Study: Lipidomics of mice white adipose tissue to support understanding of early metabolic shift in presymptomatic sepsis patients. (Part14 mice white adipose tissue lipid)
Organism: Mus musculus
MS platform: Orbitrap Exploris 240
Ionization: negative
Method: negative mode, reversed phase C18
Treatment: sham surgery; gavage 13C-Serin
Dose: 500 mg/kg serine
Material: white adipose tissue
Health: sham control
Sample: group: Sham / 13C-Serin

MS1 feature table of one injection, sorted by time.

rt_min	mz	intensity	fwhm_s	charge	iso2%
3.74	831.044	4.0e5	12	-	-
3.74	508.122	3.7e5	3	-	-
3.74	849.009	3.7e5	11	1	-
3.74	433.102	3.6e5	5	-	-
3.74	201.071	3.2e5	6	-	-
3.74	320.886	3.2e5	5	-	-
3.74	863.074	2.3e5	6	-	-
3.74	774.143	2.3e5	6	-	-
3.74	522.081	2.2e5	5	-	-
3.75	1437.314	1.4e6	5	1	-
3.75	445.084	6.5e5	5	1	-
3.75	783.097	4.9e5	5	-	-
3.75	203.074	4.3e5	5	-	-
3.75	785.095	3.9e5	4	-	-
3.75	841.173	3.8e5	6	1	-
3.75	832.093	3.8e5	6	1	-
3.75	850.124	3.4e5	6	1	-
3.75	807.044	3.4e5	9	-	-
3.75	227.494	2.9e5	5	-	-
3.75	775.067	2.6e5	5	-	-
3.75	958.053	2.4e5	6	-	-
3.75	887.054	2.3e5	8	-	-
3.75	766.095	2.2e5	5	-	-
3.75	1418.269	2.2e5	5	-	-
3.75	611.132	2.2e5	6	-	-
3.76	879.078	3.5e5	6	-	-
3.76	886.053	2.4e5	10	-	-
3.77	357.013	1.1e6	5	-	-
3.77	565.109	3.5e5	3	1	-
3.78	669.120	1.3e6	3	1	50
3.78	844.013	7.8e5	11	1	-
3.78	645.130	6.2e5	4	1	81
3.78	868.049	6.2e5	8	1	96
3.78	848.009	6.1e5	11	-	-
3.78	1346.245	3.4e5	3	1	-
3.78	824.062	3.2e5	10	-	-
3.78	1180.339	3.2e5	3	1	73
3.78	889.053	1.7e5	3	-	-
3.79	754.076	1.1e6	4	1	45
3.79	847.011	6.2e5	11	-	-
3.79	483.348	1.8e5	3	-	-
3.79	649.126	1.7e5	2	-	-
3.80	725.121	1.3e6	4	1	42
3.80	736.016	8.9e5	3	1	35
3.80	734.018	7.8e5	5	1	-
3.80	715.126	2.3e5	4	-	-
3.80	843.147	1.6e5	6	-	-
3.81	578.141	8.2e5	6	1	48
3.81	559.216	5.7e5	6	1	13
3.81	833.041	3.7e5	12	-	-
3.81	588.170	3.0e5	5	1	-
3.83	568.112	7.9e5	6	1	83
3.87	755.115	1.3e6	4	1	48
3.88	721.128	5.1e5	4	1	92
3.88	748.146	3.5e5	4	1	54
3.88	505.051	1.7e5	4	-	-
3.89	804.014	2.8e5	6	1	73
3.89	795.983	2.2e5	4	1	39
3.90	205.840	4.7e5	10	-	-
3.90	493.242	2.1e5	12	1	-
3.90	793.985	1.7e5	8	1	-
3.91	502.137	1.7e5	11	1	65
3.94	210.950	3.9e5	12	-	-
3.94	841.987	3.5e5	3	1	37
3.94	341.049	1.9e5	11	1	-
3.94	261.892	1.8e5	10	-	-
3.95	783.113	3.9e5	5	1	42
3.95	832.095	3.3e5	4	1	29
3.95	256.955	3.2e5	55	-	-
3.95	839.990	3.1e5	3	1	-
3.95	850.018	3.0e5	4	1	75
3.95	299.002	2.1e5	12	-	-
3.97	574.147	7.9e5	4	1	12
3.97	571.286	4.3e5	4	1	-
3.97	954.522	3.9e5	3	1	54
3.97	593.159	3.1e5	3	1	53
3.97	568.157	1.7e5	4	1	-
3.98	590.210	1.3e6	5	1	34
3.98	944.494	8.1e5	3	1	71
3.98	584.176	4.0e5	5	1	-
3.98	600.239	2.3e5	5	1	-
3.98	603.187	2.3e5	4	-	-
3.98	578.186	1.9e5	5	1	-
3.98	604.262	1.6e5	4	1	31
3.99	579.070	1.8e5	4	-	-
4.00	818.447	9.0e5	3	1	57
4.01	383.189	4.7e5	6	-	-
4.01	372.901	2.7e5	39	-	-
4.01	373.045	2.7e5	10	1	-
4.01	239.949	2.5e5	28	-	-
4.01	495.221	1.9e5	5	-	-
4.01	378.918	1.8e5	20	-	-
4.02	202.079	1.2e6	7	-	-
4.02	667.141	1.1e6	5	1	35
4.02	454.134	9.3e5	4	1	73
4.02	519.103	7.1e5	12	1	23
4.02	448.099	6.5e5	5	1	-
4.02	849.110	6.2e5	4	1	68
4.02	235.926	4.6e5	52	-	-
4.02	743.139	4.2e5	5	-	-
4.02	421.226	4.0e5	4	1	-
4.02	468.186	4.0e5	4	1	61
4.02	203.087	3.8e5	7	-	-
4.02	744.138	3.7e5	5	1	44
4.02	288.936	3.4e5	35	1	-
4.02	447.064	3.4e5	5	1	27
4.02	504.116	3.3e5	5	1	73
4.02	229.920	3.2e5	9	-	-
4.02	402.163	3.1e5	5	1	43
4.02	474.192	3.1e5	3	-	-
4.02	310.931	2.9e5	24	-	-
4.02	283.264	2.7e5	4	-	-
4.02	445.238	2.6e5	3	-	-
4.02	464.163	2.6e5	4	1	38
4.02	297.153	2.3e5	10	-	-
4.02	692.400	2.0e5	3	-	-
4.02	248.900	1.8e5	7	-	-
4.02	650.458	1.6e5	4	-	-
4.03	685.151	1.1e6	7	-	-
4.03	686.152	7.6e5	7	-	-
4.03	821.115	6.7e5	4	1	60
4.03	687.150	5.6e5	7	1	19
4.03	221.889	3.9e5	9	-	-
4.03	412.192	3.9e5	7	1	-
4.03	219.892	3.8e5	9	-	-
4.03	384.197	2.5e5	6	-	-
4.03	221.025	2.5e5	35	-	-
4.03	523.060	1.8e5	5	-	-
4.04	721.126	1.4e6	5	1	85
4.04	711.148	1.7e5	5	1	76
4.06	784.068	9.5e5	5	1	52
4.06	748.146	8.9e5	5	1	51
4.06	774.039	5.8e5	4	1	94
4.06	755.115	3.9e5	4	-	-
4.06	756.114	3.3e5	4	1	-
4.07	645.131	2.0e5	13	1	78
4.08	731.153	8.7e5	4	1	58
4.08	924.075	2.0e5	4	1	36
4.08	947.181	1.8e5	5	1	65
4.08	922.077	1.8e5	5	1	-
4.09	470.121	1.4e6	4	1	101
4.09	510.197	9.9e5	3	1	67
4.09	438.208	4.8e5	3	1	-
4.09	249.978	4.5e5	33	-	-
4.09	445.085	4.4e5	9	1	25
4.09	409.205	4.3e5	3	-	-
4.09	480.150	4.1e5	4	1	62
4.09	410.212	2.5e5	3	-	-
4.09	520.226	2.2e5	3	-	-
4.09	225.897	2.2e5	37	-	-
4.09	454.202	1.7e5	3	-	-
4.09	530.133	1.6e5	4	-	-
4.09	550.167	1.6e5	5	-	-
4.10	521.082	1.0e6	4	1	28
4.10	593.122	7.0e5	3	1	-
4.10	461.116	6.0e5	4	1	21
4.10	546.174	5.7e5	5	1	104
4.10	371.066	5.1e5	3	1	16
4.10	225.025	4.0e5	3	-	-
4.10	474.115	3.5e5	4	1	-
4.10	299.043	3.3e5	3	-	-
4.10	831.093	2.8e5	4	-	-
4.10	611.133	1.9e5	5	1	-
4.10	507.120	1.9e5	10	-	-
4.10	231.917	1.6e5	26	-	-
4.11	828.094	1.1e6	5	1	-
4.11	719.149	5.1e5	5	1	64
4.11	669.118	4.2e5	3	1	39
4.11	298.047	3.9e5	5	-	-
4.11	224.027	3.4e5	5	-	-
4.11	1082.346	1.8e5	4	1	100
4.12	745.117	1.2e6	3	1	54
4.12	808.035	1.0e6	6	1	-
4.12	811.033	7.0e5	5	-	-
4.12	655.068	3.6e5	3	1	54
4.13	781.092	1.7e5	5	1	82
4.14	667.194	2.6e5	4	1	35
4.14	844.036	2.6e5	4	1	52
4.14	859.110	2.3e5	5	1	53
4.14	782.161	1.6e5	4	-	-
4.15	768.109	8.8e5	4	1	38
4.15	762.071	4.5e5	4	1	-
4.15	711.161	2.8e5	4	1	-
4.15	1290.264	2.7e5	3	1	-
4.15	834.004	2.5e5	4	1	75
4.15	798.034	1.8e5	5	1	98
4.16	740.020	1.3e6	4	1	47
4.16	738.022	1.1e6	4	1	-
4.16	744.048	6.3e5	7	1	88
4.16	726.122	2.6e5	7	1	-
4.16	772.134	2.5e5	5	1	77
4.16	771.058	2.3e5	4	1	62
4.18	803.104	4.0e5	5	1	73
4.18	754.081	2.5e5	5	1	88
4.19	734.018	4.0e5	7	1	94
4.25	818.066	1.3e6	5	1	83
4.25	808.037	1.2e6	5	1	106
4.25	799.141	1.1e6	5	1	51
4.25	812.033	6.2e5	5	1	25
4.25	828.095	4.6e5	4	1	49
4.25	846.009	1.7e5	3	1	66
4.30	834.006	5.5e5	4	1	85
4.30	844.035	2.8e5	4	1	64
4.30	815.081	2.5e5	4	1	70
4.30	859.113	1.6e5	4	1	44
4.33	798.128	4.2e5	8	-	-
4.35	789.144	5.7e5	8	-	-
4.35	930.059	3.3e5	6	1	51
4.35	731.066	2.5e5	5	-	-
4.35	732.067	2.1e5	4	-	-
4.35	733.066	1.7e5	4	1	-
4.36	938.090	3.8e5	6	1	101
4.36	791.143	3.5e5	7	1	25
4.36	461.116	2.4e5	8	-	-
4.36	849.111	2.4e5	5	1	86
4.36	975.967	1.8e5	5	1	70
4.36	781.114	1.8e5	7	1	-
4.36	965.993	1.6e5	5	-	-
4.37	903.980	1.0e6	6	1	-
4.37	934.065	4.0e5	6	1	63
4.37	869.009	1.7e5	7	1	105
4.38	948.118	2.0e5	6	-	-
4.38	929.060	2.0e5	4	-	-
4.40	888.011	6.1e5	10	1	-
4.40	790.144	4.4e5	8	-	-
4.40	912.015	2.3e5	7	1	-
4.41	803.105	1.4e6	6	1	62
4.41	875.142	1.2e6	10	1	51
4.41	799.133	7.5e5	9	1	-
4.41	886.013	4.8e5	9	1	-
4.41	828.095	4.3e5	7	1	53
4.41	717.104	2.9e5	10	-	-
4.41	653.087	2.3e5	5	1	-
4.41	779.115	1.7e5	7	-	-
4.41	857.028	1.6e5	6	-	-
4.42	797.126	8.5e5	10	-	-
4.42	203.087	4.8e5	8	-	-
4.42	824.145	4.8e5	5	1	47
4.42	769.502	4.5e5	5	1	-
4.42	718.106	2.4e5	5	-	-
4.42	719.104	1.9e5	5	1	-
4.42	813.033	1.8e5	10	-	-
4.43	761.996	4.6e5	5	1	-
4.43	769.148	3.2e5	5	1	51
4.43	772.026	3.2e5	6	1	-
4.43	890.010	2.9e5	10	-	-
4.43	720.992	2.8e5	5	1	-
4.43	779.047	2.6e5	7	-	-
4.43	835.033	2.5e5	5	1	-
4.43	203.074	2.5e5	5	-	-
4.43	718.994	2.5e5	5	1	-
4.43	729.024	2.2e5	5	1	93
4.43	371.066	2.2e5	6	-	-
4.43	565.090	1.8e5	3	-	-
4.43	1115.212	1.7e5	3	-	-
4.43	802.047	1.5e5	5	1	-
4.44	727.101	1.4e6	5	1	55
4.44	788.075	1.2e6	6	1	76
4.44	639.128	9.9e5	5	1	44
4.44	593.122	9.0e5	5	1	29
4.44	1187.251	8.2e5	3	1	109
4.44	824.004	7.7e5	5	1	79
4.44	1097.201	7.1e5	3	1	-
4.44	780.045	6.0e5	6	1	53
4.44	798.100	5.6e5	5	1	47
4.44	815.972	5.5e5	5	1	51
4.44	813.975	4.6e5	5	1	-
4.44	722.050	4.1e5	5	1	46
4.44	683.135	3.8e5	5	-	-
4.44	778.050	3.2e5	5	-	-
4.44	1334.172	3.1e5	4	1	40
4.44	1025.162	2.9e5	3	1	78
4.44	834.034	2.8e5	5	-	-
4.44	684.136	2.7e5	4	-	-
4.44	786.998	2.7e5	6	1	70
4.44	1332.175	2.6e5	4	1	-
4.44	297.047	2.5e5	7	-	-
4.44	746.025	2.4e5	5	1	100
4.44	685.133	2.2e5	4	-	-
4.44	1322.142	2.1e5	3	1	91
4.44	1117.210	1.8e5	2	-	-
4.44	866.052	1.7e5	5	1	90
4.44	739.011	1.7e5	4	-	-
4.44	739.052	1.5e5	4	-	-
4.45	521.082	2.2e5	5	1	-
4.45	778.967	1.6e5	5	-	-
4.45	1142.321	1.6e5	4	1	-
4.46	953.122	4.5e5	5	1	103
4.46	1152.349	1.8e5	3	1	81
4.47	695.130	5.8e5	5	1	34
4.47	704.026	5.0e5	6	1	97
4.47	584.168	4.9e5	5	1	91
4.47	714.054	4.6e5	5	1	70
4.47	708.021	2.0e5	5	1	-
4.48	594.197	4.5e5	5	1	73
4.49	564.344	8.1e5	5	1	8
4.50	346.177	1.7e5	5	1	-
4.55	519.103	2.4e5	9	1	-
4.56	789.144	2.5e5	4	1	63
4.57	736.016	2.0e5	7	-	-
4.60	744.047	3.4e5	7	1	68
4.60	725.121	2.2e5	8	1	38
4.60	734.018	1.7e5	8	-	-
4.62	848.058	6.3e5	7	1	91
4.62	205.840	5.4e5	14	-	-
4.62	207.837	5.1e5	15	-	-
4.62	209.834	1.8e5	16	-	-
4.63	858.087	6.2e5	5	1	58
4.63	829.134	2.9e5	7	1	53
4.64	579.070	2.0e5	8	1	42
4.64	341.049	2.0e5	16	-	-
4.65	221.842	4.4e5	15	-	-
4.65	261.892	1.9e5	14	-	-
4.65	255.822	1.6e5	14	-	-
4.66	219.845	6.6e5	14	-	-
4.67	215.868	3.9e5	15	-	-
4.67	217.866	2.5e5	15	-	-
4.68	704.026	3.2e5	3	1	106
4.69	695.130	3.8e5	3	-	-
4.69	714.055	2.8e5	3	1	-
4.70	922.028	7.2e5	14	-	-
4.70	889.051	4.7e5	11	-	-
4.70	906.061	3.8e5	3	-	-
4.73	823.185	5.0e5	7	-	-
4.73	732.066	4.8e5	3	-	-
4.73	915.192	4.3e5	6	-	-
4.73	910.071	2.1e5	7	-	-
4.74	201.071	6.0e5	5	-	-
4.74	731.066	5.8e5	3	-	-
4.74	839.173	4.3e5	5	-	-
4.74	858.116	4.2e5	6	1	-
4.74	507.121	4.0e5	6	-	-
4.74	952.095	3.9e5	8	1	-
4.75	920.030	1.0e6	13	1	-
4.75	828.196	6.2e5	6	-	-
4.75	888.116	3.7e5	6	-	-
4.75	887.113	3.6e5	5	-	-
4.75	201.052	2.7e5	3	-	-
4.75	941.147	2.4e5	12	-	-
4.76	203.074	8.7e5	5	-	-
4.76	804.100	7.3e5	5	-	-
4.76	783.188	5.2e5	5	-	-
4.76	907.059	5.0e5	11	-	-
4.76	243.053	4.8e5	5	-	-
4.76	857.114	4.5e5	5	-	-
4.76	784.187	4.2e5	5	1	-
4.76	970.101	3.9e5	7	1	71
4.76	886.113	3.9e5	6	-	-
4.76	840.115	3.6e5	5	-	-
4.76	581.141	3.2e5	6	-	-
4.76	909.068	3.1e5	7	-	-
4.76	200.802	2.8e5	4	-	-
4.77	878.157	7.0e5	10	-	-
4.77	871.184	5.6e5	7	1	-
4.77	837.175	4.4e5	6	-	-
4.77	916.191	2.9e5	7	-	-
4.77	227.495	2.7e5	6	-	-
4.78	942.068	7.3e5	10	1	72
4.78	288.936	3.9e5	14	-	-
4.78	847.086	3.3e5	7	-	-
4.78	570.846	2.8e5	8	-	-
4.79	946.065	3.2e5	4	-	-
4.79	954.095	2.7e5	8	-	-
4.79	845.166	2.5e5	5	-	-
4.79	923.142	1.9e5	3	-	-
4.80	879.157	2.3e5	3	-	-
4.80	925.143	2.2e5	2	-	-
4.80	713.146	1.8e5	2	-	-
4.81	905.061	4.2e5	12	-	-
4.81	891.091	2.8e5	3	-	-
4.81	917.169	1.8e5	6	-	-
4.81	916.090	1.6e5	3	-	-
4.81	962.071	1.6e5	5	-	-
4.81	915.090	1.6e5	3	-	-
4.82	918.032	6.5e5	11	1	-
4.82	880.062	3.9e5	10	1	-
4.82	923.029	3.6e5	14	-	-
4.82	928.062	2.0e5	3	-	-
4.83	893.151	1.8e5	5	1	-
4.86	695.130	6.2e5	5	1	36
4.86	704.026	5.1e5	5	1	104
4.87	714.054	5.0e5	5	1	61
4.87	708.021	2.3e5	5	-	-
4.90	937.014	1.6e5	6	-	-
4.91	938.090	6.1e5	5	1	97
4.91	806.136	5.7e5	5	1	59
4.91	912.016	3.2e5	6	1	-
4.91	787.146	2.2e5	5	1	-
4.91	965.988	2.1e5	5	1	67
4.91	581.049	2.1e5	4	-	-
4.91	928.981	1.7e5	4	1	-
4.91	881.036	1.6e5	5	-	-
4.92	779.116	1.2e6	5	1	79
4.92	857.131	9.6e5	5	1	60
4.92	934.066	9.4e5	5	1	54
4.92	877.113	6.5e5	5	1	69
4.92	699.094	4.4e5	5	1	53
4.92	930.058	3.9e5	5	1	54
4.92	869.009	3.2e5	5	1	91
4.92	948.118	3.0e5	6	1	55
